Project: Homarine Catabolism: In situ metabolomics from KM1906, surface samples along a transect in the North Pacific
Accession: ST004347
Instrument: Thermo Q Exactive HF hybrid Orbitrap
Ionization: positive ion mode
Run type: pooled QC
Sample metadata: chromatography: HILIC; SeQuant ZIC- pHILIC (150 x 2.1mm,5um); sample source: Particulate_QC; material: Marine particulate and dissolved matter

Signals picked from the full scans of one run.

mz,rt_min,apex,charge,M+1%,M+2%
135.030,8.48,3.1e5,-,-,-
72.081,8.50,7.0e5,1,7,-
200.112,8.50,2.7e5,-,-,-
285.145,8.53,5.0e6,1,14,2
148.097,8.53,3.6e6,1,7,-
92.037,8.54,9.1e5,1,7,-
146.118,8.54,7.6e5,-,-,-
236.149,8.56,1.5e7,1,10,1
367.094,8.56,4.0e5,-,-,-
168.069,8.57,1.0e6,1,6,8
141.031,8.57,1.0e6,-,-,-
121.032,8.59,6.3e7,1,4,5
114.092,8.59,5.6e5,-,-,-
122.032,8.59,4.9e5,-,-,-
147.048,8.60,1.9e6,1,7,5
126.137,8.62,1.1e6,-,-,-
80.132,8.63,4.3e5,-,-,-
250.988,8.65,5.9e6,-,-,-
165.058,8.65,4.7e6,1,6,5
180.102,8.65,3.3e6,1,11,-
338.342,8.65,1.2e6,-,-,-
265.004,8.65,4.1e5,-,-,-
189.123,8.65,4.0e5,1,9,-
86.061,8.65,2.9e5,-,-,-
173.092,8.66,6.9e5,1,6,-
166.073,8.66,2.2e5,-,-,-
130.086,8.69,3.4e5,-,-,-
160.097,8.71,8.8e6,1,8,-
166.086,8.71,1.4e6,1,11,-
194.085,8.71,6.1e5,-,-,-
339.345,8.71,3.5e5,-,-,-
143.082,8.72,1.6e6,-,-,-
96.081,8.72,2.2e5,-,-,-
106.087,8.75,7.1e5,1,4,-
268.015,8.75,3.7e5,-,-,-
124.898,8.75,2.3e5,-,-,-
228.134,8.80,1.3e6,1,12,-
88.076,8.82,3.8e5,-,-,-
198.124,8.88,1.0e6,1,12,-
83.061,8.88,8.8e5,-,-,-
154.134,8.91,2.2e5,-,-,-
139.123,8.92,2.6e5,-,-,-
75.056,8.92,2.5e5,-,-,-
299.160,8.96,4.5e5,1,22,-
761.011,8.96,2.9e5,-,-,-
759.014,8.97,4.4e5,-,-,-
155.082,8.99,2.7e7,1,8,-
111.092,8.99,2.8e5,-,-,-
246.097,9.03,1.1e6,-,-,-
178.107,9.03,7.2e5,1,8,-
757.017,9.03,5.1e5,-,-,-
755.020,9.03,3.7e5,-,-,-
194.118,9.03,2.5e5,-,-,-
212.095,9.08,9.4e6,-,-,-
139.050,9.08,4.5e5,1,8,-
313.983,9.08,2.7e5,-,-,-
116.071,9.09,1.5e7,1,6,-
70.066,9.11,1.9e6,-,-,-
122.109,9.11,1.3e6,-,-,-
77.110,9.11,5.0e5,-,-,-
158.118,9.12,4.5e5,-,-,-
123.115,9.15,5.7e6,1,5,-
77.110,9.15,5.1e5,-,-,-
121.102,9.15,3.5e5,-,-,-
207.069,9.17,3.6e5,-,-,-
284.099,9.21,1.3e6,1,12,-
152.057,9.23,1.3e6,1,6,-
213.099,9.24,7.1e5,-,-,-
154.072,9.29,2.4e5,-,-,-
198.089,9.32,4.4e5,1,10,-
152.071,9.36,3.5e6,-,-,-
144.102,9.38,9.9e5,-,-,-
146.081,9.40,2.4e5,-,-,-
416.178,9.41,3.9e5,1,17,-
153.074,9.41,3.2e5,-,-,-
145.061,9.43,5.9e5,-,-,-
177.058,9.44,2.3e5,-,-,-
118.065,9.46,1.3e6,-,-,-
190.107,9.46,4.8e5,-,-,-
303.155,9.49,3.2e5,1,14,-
161.063,9.50,7.1e5,1,9,-
92.037,9.52,7.9e5,-,-,-
182.081,9.52,6.0e5,-,-,-
184.108,9.53,2.2e5,-,-,-
176.092,9.55,2.3e5,-,-,-
136.076,9.55,2.2e5,-,-,-
143.082,9.56,3.2e6,1,6,-
166.086,9.56,1.7e6,-,-,-
118.065,9.56,1.3e6,1,12,-
272.134,9.58,4.8e5,-,-,-
155.010,9.58,4.2e5,-,-,-
255.107,9.58,4.0e5,1,10,-
98.985,9.58,3.5e5,-,-,-
134.106,9.58,2.3e5,-,-,-
104.071,9.62,7.2e5,-,-,-
133.099,9.62,2.4e5,-,-,-
132.102,9.64,5.5e7,1,6,-
160.097,9.64,6.2e5,1,10,-
92.037,9.65,7.6e5,-,-,-
151.042,9.65,2.6e5,-,-,-
